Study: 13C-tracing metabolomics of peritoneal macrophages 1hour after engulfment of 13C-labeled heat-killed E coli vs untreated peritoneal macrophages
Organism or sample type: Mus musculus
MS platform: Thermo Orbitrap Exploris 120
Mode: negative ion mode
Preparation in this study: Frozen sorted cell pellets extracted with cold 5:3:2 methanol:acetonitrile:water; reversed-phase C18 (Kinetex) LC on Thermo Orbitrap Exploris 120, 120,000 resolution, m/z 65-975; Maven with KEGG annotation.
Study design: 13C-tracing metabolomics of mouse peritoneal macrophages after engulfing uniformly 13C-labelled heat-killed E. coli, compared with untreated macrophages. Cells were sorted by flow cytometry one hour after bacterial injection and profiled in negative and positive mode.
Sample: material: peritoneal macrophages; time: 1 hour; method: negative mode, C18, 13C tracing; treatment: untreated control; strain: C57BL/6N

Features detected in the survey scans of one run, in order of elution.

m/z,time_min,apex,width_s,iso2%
188.939,0.71,7.0e5,4,-
522.864,0.71,6.3e5,5,-
294.904,0.71,5.6e5,3,-
164.978,0.71,5.2e5,6,-
408.912,0.71,4.9e5,4,-
244.906,0.71,4.1e5,4,-
256.927,0.71,3.9e5,4,-
546.825,0.71,3.9e5,4,-
432.873,0.71,3.9e5,3,-
694.800,0.71,3.9e5,4,-
514.876,0.71,3.7e5,4,-
444.894,0.71,3.2e5,4,-
824.725,0.71,3.1e5,4,-
628.771,0.71,3.0e5,3,-
178.934,0.71,2.7e5,4,-
416.842,0.71,2.6e5,3,-
367.882,0.71,2.5e5,4,-
686.812,0.71,2.1e5,5,-
758.753,0.71,2.1e5,4,-
312.914,0.71,2.0e5,4,-
354.904,0.71,1.7e5,4,-
206.929,0.71,1.7e5,4,-
456.834,0.71,1.6e5,3,-
774.727,0.71,1.6e5,2,-
198.963,0.71,1.4e5,4,-
168.973,0.71,1.2e5,3,-
202.953,0.71,1.2e5,3,-
328.901,0.71,1.1e5,3,-
429.889,0.71,1.0e5,3,-
260.937,0.71,9.4e4,2,-
388.922,0.71,8.7e4,2,-
554.811,0.71,8.1e4,2,-
222.943,0.71,7.7e4,3,-
315.972,0.71,7.7e4,2,-
421.936,0.71,7.4e4,2,-
450.897,0.71,7.0e4,2,-
482.871,0.71,8.0e5,4,-
734.735,0.71,2.1e5,3,-
353.949,0.71,1.9e5,5,-
196.983,0.71,1.7e5,5,-
